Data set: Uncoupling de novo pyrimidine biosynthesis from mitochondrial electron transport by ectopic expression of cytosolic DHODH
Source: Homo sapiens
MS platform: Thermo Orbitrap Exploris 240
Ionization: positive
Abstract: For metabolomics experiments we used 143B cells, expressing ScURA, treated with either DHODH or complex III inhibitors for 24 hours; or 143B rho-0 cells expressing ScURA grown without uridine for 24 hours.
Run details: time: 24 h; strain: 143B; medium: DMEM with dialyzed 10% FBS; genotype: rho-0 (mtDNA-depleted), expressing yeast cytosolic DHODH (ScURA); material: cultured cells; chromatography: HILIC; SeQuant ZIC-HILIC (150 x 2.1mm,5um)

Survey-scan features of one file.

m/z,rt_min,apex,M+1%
146.165,1.63,6.8e5,-
172.097,1.63,6.1e5,-
274.274,1.63,2.9e5,-
220.110,1.63,2.5e5,-
130.086,1.63,1.6e5,-
797.625,1.63,8.3e4,-
273.091,1.63,7.9e4,-
271.227,1.64,1.7e5,-
176.971,1.64,1.4e5,-
215.094,1.64,8.7e4,-
748.529,1.64,8.0e4,-
327.174,1.64,7.2e4,-
74.096,1.66,3.1e5,-
158.096,1.66,2.1e5,-
271.075,1.66,2.1e5,-
214.099,1.66,1.7e5,-
213.095,1.66,1.6e5,-
258.074,1.66,1.4e5,-
102.091,1.66,1.1e5,-
792.554,1.66,8.9e4,-
220.935,1.66,8.6e4,-
232.040,1.66,8.2e4,-
232.112,1.66,7.7e4,-
215.103,1.66,7.7e4,-
134.081,1.66,7.1e4,-
198.953,1.66,6.9e4,-
115.088,1.66,6.3e4,-
231.170,1.66,6.1e4,-
202.107,1.67,7.9e5,9
184.097,1.67,3.7e5,-
436.342,1.67,3.1e5,-
105.074,1.67,2.6e5,-
453.188,1.67,2.1e5,-
90.055,1.67,1.2e5,-
148.097,1.67,1.0e5,-
166.107,1.67,9.4e4,-
193.095,1.67,8.8e4,-
461.211,1.67,8.6e4,-
511.377,1.67,8.4e4,-
187.108,1.67,7.5e4,-
128.071,1.67,6.4e4,-
232.154,1.69,5.9e5,14
212.089,1.69,1.7e5,-
274.176,1.69,1.4e5,-
114.094,1.69,1.3e5,-
264.082,1.69,1.2e5,-
227.175,1.69,1.1e5,-
300.093,1.69,7.1e4,-
115.095,1.70,1.0e6,-
156.081,1.70,3.3e5,-
114.089,1.70,1.3e5,-
423.183,1.70,1.0e5,-
120.066,1.70,9.1e4,-
102.055,1.70,6.9e4,-
355.064,1.70,6.5e4,-
252.144,1.70,6.4e4,-
139.050,1.72,9.1e5,9
297.181,1.72,9.3e4,-
121.040,1.74,2.5e5,-
299.100,1.74,1.5e5,-
178.107,1.74,1.1e5,-
160.076,1.74,9.8e4,-
437.346,1.74,8.1e4,-
142.948,1.74,7.4e4,-
147.076,1.74,7.2e4,-
235.119,1.74,6.7e4,-
296.052,1.75,8.4e4,-
112.087,1.75,7.2e4,-
155.154,1.77,1.3e5,-
144.982,1.77,9.4e4,-
97.991,1.77,7.1e4,-
342.212,1.77,6.1e4,-
293.171,1.78,6.9e4,-
250.051,1.80,5.6e5,-
110.060,1.80,1.3e5,-
203.103,1.80,9.9e4,-
354.036,1.80,7.3e4,-
445.165,1.81,2.0e5,-
236.073,1.84,1.2e5,-
327.382,1.86,9.8e4,-
166.975,1.88,8.1e4,-
256.059,1.88,6.9e4,-
326.378,1.92,3.8e5,-
361.366,1.95,6.9e4,-
167.093,1.97,1.2e5,-
242.100,2.00,6.4e5,10
305.125,2.00,3.1e5,15
212.033,2.00,1.1e5,-
219.098,2.00,8.6e4,-
264.082,2.02,7.0e4,-
128.954,2.03,2.3e5,-
62.982,2.03,7.7e4,-
234.918,2.05,6.4e4,-
136.112,2.17,6.0e4,-
104.107,2.36,2.4e5,-
720.592,2.36,6.7e4,-
85.076,2.39,7.8e5,-
98.071,2.39,4.8e5,-
103.087,2.39,1.6e5,-
432.280,2.45,9.8e4,-
98.071,2.47,6.9e5,-
74.060,2.47,3.2e5,-
101.071,2.47,2.9e5,-
103.087,2.47,1.4e5,-
99.055,2.47,1.1e5,-
101.035,2.47,8.7e4,-
681.484,2.47,7.4e4,-
482.360,2.48,1.2e5,-
193.143,2.48,9.0e4,-
331.202,2.48,8.6e4,-
336.181,2.48,8.3e4,-
302.305,2.50,4.4e5,25
225.196,2.50,2.5e5,18
170.096,2.50,1.7e5,-
251.185,2.50,1.5e5,-
244.191,2.50,1.4e5,-
332.186,2.50,1.2e5,-
84.510,2.50,1.1e5,-
174.128,2.50,8.9e4,-
214.253,2.52,5.7e5,19
318.300,2.52,5.7e5,23
208.170,2.52,3.8e5,-
496.340,2.52,3.3e5,-
272.258,2.52,3.2e5,-
212.164,2.52,2.7e5,-
313.176,2.52,2.3e5,-
262.144,2.52,2.3e5,-
316.285,2.52,2.0e5,-
227.175,2.52,1.7e5,-
288.253,2.52,1.3e5,-
193.134,2.52,1.3e5,-
388.254,2.52,1.1e5,-
219.174,2.52,9.4e4,-
365.207,2.52,7.8e4,-
111.055,2.52,6.1e4,-
355.064,2.53,1.1e6,-
237.123,2.53,8.1e5,-
96.044,2.53,6.5e5,-
116.107,2.53,5.8e5,-
244.264,2.53,4.8e5,17
274.274,2.53,4.6e5,-
350.269,2.53,4.5e5,-
263.139,2.53,4.0e5,-
269.095,2.53,3.8e5,-
202.180,2.53,3.7e5,-
295.165,2.53,3.7e5,-
217.155,2.53,3.3e5,-
314.181,2.53,2.7e5,-
156.138,2.53,2.6e5,-
230.175,2.53,2.6e5,-
86.096,2.53,2.5e5,-
127.087,2.53,2.4e5,-
388.394,2.53,2.2e5,-
399.213,2.53,2.2e5,-
272.295,2.53,1.8e5,-
89.071,2.53,1.8e5,-
200.128,2.53,1.7e5,-
209.154,2.53,1.5e5,-
241.204,2.53,1.5e5,-
240.171,2.53,1.4e5,-
120.066,2.53,1.4e5,-
256.166,2.53,1.2e5,-
314.269,2.53,1.2e5,-
290.269,2.53,1.1e5,-
304.285,2.53,8.5e4,-
112.076,2.53,7.3e4,-
169.134,2.53,7.0e4,-
181.134,2.53,6.5e4,-
182.118,2.53,6.4e4,-
83.083,2.53,6.3e4,-
340.357,2.53,6.2e4,-
204.123,2.55,1.1e6,-
277.118,2.55,8.8e5,-
235.119,2.55,7.6e5,-
147.076,2.55,6.3e5,-
174.112,2.55,5.8e5,-
161.092,2.55,5.7e5,-
274.140,2.55,5.4e5,-
184.133,2.55,5.0e5,-
223.118,2.55,4.9e5,-
176.038,2.55,4.8e5,-
223.108,2.55,4.8e5,-
209.102,2.55,4.8e5,-
188.092,2.55,4.4e5,-
334.295,2.55,4.2e5,26
166.086,2.55,4.0e5,-
300.156,2.55,3.9e5,-
146.027,2.55,3.8e5,-
228.120,2.55,3.7e5,-
198.113,2.55,3.4e5,-
280.129,2.55,3.4e5,-
463.317,2.55,3.4e5,-
247.111,2.55,3.3e5,-
216.159,2.55,3.3e5,-
357.213,2.55,3.3e5,-
294.145,2.55,3.3e5,-
414.333,2.55,3.2e5,-
202.144,2.55,3.1e5,-
343.198,2.55,3.1e5,-
560.442,2.55,3.0e5,-
